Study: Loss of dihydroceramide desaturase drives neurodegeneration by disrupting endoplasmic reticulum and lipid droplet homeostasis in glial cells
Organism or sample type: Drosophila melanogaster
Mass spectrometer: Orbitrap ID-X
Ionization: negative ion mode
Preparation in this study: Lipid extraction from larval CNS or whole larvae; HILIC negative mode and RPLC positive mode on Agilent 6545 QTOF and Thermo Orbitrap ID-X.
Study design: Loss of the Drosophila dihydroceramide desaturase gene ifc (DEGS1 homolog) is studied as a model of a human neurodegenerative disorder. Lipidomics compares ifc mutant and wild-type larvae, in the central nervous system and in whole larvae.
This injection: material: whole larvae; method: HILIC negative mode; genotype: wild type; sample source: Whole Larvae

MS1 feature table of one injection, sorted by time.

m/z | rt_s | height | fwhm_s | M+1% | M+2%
125.899 | 303 | 2.3e4 | 18 | - | -
111.020 | 303 | 2.1e4 | 56 | - | -
73.029 | 303 | 1.5e4 | 3 | - | -
173.488 | 304 | 9.5e4 | 9 | - | -
110.940 | 304 | 2.5e4 | 21 | - | -
74.991 | 304 | 1.5e4 | 10 | - | -
107.050 | 304 | 8.8e4 | 9 | - | -
103.040 | 304 | 4.5e4 | 20 | - | -
225.186 | 304 | 3.3e4 | 21 | - | -
256.237 | 304 | 2.3e4 | 19 | - | -
201.071 | 304 | 2.2e4 | 8 | - | -
199.171 | 304 | 1.7e4 | 4 | - | -
383.122 | 305 | 1.4e5 | 10 | - | -
223.073 | 305 | 7.5e4 | 8 | - | -
202.069 | 305 | 6.2e4 | 5 | - | -
113.036 | 305 | 3.7e4 | 65 | - | -
196.055 | 305 | 2.8e4 | 10 | - | -
542.217 | 305 | 1.9e4 | 7 | - | -
215.033 | 305 | 1.7e4 | 3 | - | -
114.058 | 305 | 1.6e4 | 7 | - | -
179.713 | 305 | 1.4e4 | 3 | - | -
157.052 | 305 | 2.6e4 | 9 | - | -
180.423 | 305 | 1.6e4 | 7 | - | -
134.061 | 305 | 1.1e5 | 10 | - | -
136.077 | 305 | 7.0e4 | 8 | - | -
74.025 | 305 | 4.9e4 | 13 | - | -
208.062 | 305 | 2.9e4 | 5 | - | -
202.058 | 305 | 2.5e4 | 4 | - | -
169.099 | 305 | 2.2e4 | 9 | - | -
124.040 | 305 | 1.6e4 | 40 | - | -
218.041 | 305 | 1.6e4 | 4 | - | -
106.042 | 305 | 1.5e4 | 7 | - | -
173.489 | 306 | 8.7e4 | 6 | - | -
206.046 | 306 | 3.8e4 | 8 | - | -
217.049 | 306 | 2.9e4 | 3 | - | -
160.040 | 306 | 1.3e4 | 6 | - | -
146.082 | 306 | 1.8e5 | 10 | - | -
162.056 | 306 | 1.7e5 | 8 | 7 | -
147.031 | 306 | 3.5e4 | 3 | - | -
112.986 | 306 | 3.4e4 | 17 | - | -
168.025 | 306 | 1.7e4 | 4 | - | -
187.109 | 307 | 6.4e4 | 7 | - | -
202.086 | 307 | 5.2e4 | 6 | - | -
98.025 | 307 | 4.7e4 | 25 | - | -
222.098 | 307 | 4.1e4 | 9 | - | -
363.148 | 307 | 3.0e4 | 7 | - | -
183.076 | 307 | 1.7e4 | 3 | - | -
127.051 | 307 | 1.3e4 | 9 | - | -
180.085 | 307 | 7.0e4 | 3 | - | -
135.045 | 307 | 5.5e4 | 14 | - | -
346.056 | 307 | 2.4e4 | 7 | - | -
132.045 | 307 | 2.0e4 | 11 | - | -
133.053 | 307 | 1.5e4 | 8 | - | -
250.094 | 308 | 1.8e4 | 8 | - | -
148.040 | 308 | 2.9e4 | 37 | - | -
202.072 | 308 | 3.1e4 | 2 | - | -
160.062 | 308 | 1.8e4 | 7 | - | -
316.532 | 308 | 1.7e4 | 5 | - | -
390.141 | 308 | 1.6e4 | 2 | - | -
180.078 | 309 | 4.7e4 | 8 | - | -
100.040 | 310 | 1.8e4 | 7 | - | -
202.072 | 310 | 2.1e4 | 2 | - | -
106.041 | 310 | 1.8e4 | 49 | - | -
383.123 | 311 | 7.9e4 | 5 | - | -
320.092 | 311 | 2.4e4 | 8 | - | -
138.031 | 311 | 1.7e4 | 38 | - | -
73.029 | 311 | 1.3e4 | 9 | - | -
202.049 | 311 | 1.4e5 | 16 | - | -
121.030 | 312 | 2.6e4 | 13 | - | -
209.067 | 312 | 1.6e4 | 13 | - | -
204.034 | 312 | 1.4e4 | 8 | - | -
137.024 | 312 | 6.5e4 | 8 | - | -
161.046 | 313 | 1.3e5 | 7 | - | -
145.051 | 313 | 2.1e4 | 10 | - | -
180.071 | 313 | 7.7e4 | 3 | - | -
91.030 | 313 | 6.0e4 | 2 | - | -
180.074 | 313 | 2.9e4 | 2 | - | -
130.087 | 313 | 1.3e5 | 21 | - | -
103.040 | 313 | 3.3e4 | 4 | - | -
88.041 | 314 | 9.8e4 | 2 | - | -
217.119 | 314 | 2.9e4 | 8 | 17 | -
76.970 | 314 | 6.8e4 | 6 | - | -
161.046 | 315 | 1.4e5 | 5 | - | -
91.030 | 315 | 6.7e4 | 10 | - | -
121.029 | 315 | 2.7e4 | 29 | - | -
122.878 | 315 | 2.6e4 | 9 | - | -
188.068 | 315 | 2.5e4 | 8 | - | -
302.136 | 315 | 1.4e4 | 8 | - | -
350.048 | 315 | 1.4e5 | 7 | 10 | -
97.041 | 315 | 6.1e4 | 4 | - | -
157.052 | 315 | 2.3e4 | 7 | - | -
293.099 | 315 | 1.3e4 | 8 | - | -
167.021 | 316 | 1.1e5 | 3 | 5 | -
119.050 | 316 | 9.3e4 | 4 | - | -
99.020 | 316 | 6.4e4 | 4 | 4 | -
116.072 | 316 | 6.3e4 | 10 | - | -
296.942 | 316 | 2.1e4 | 10 | - | -
253.093 | 316 | 1.3e4 | 7 | - | -
274.049 | 316 | 1.3e4 | 6 | - | -
352.064 | 316 | 6.7e4 | 18 | - | -
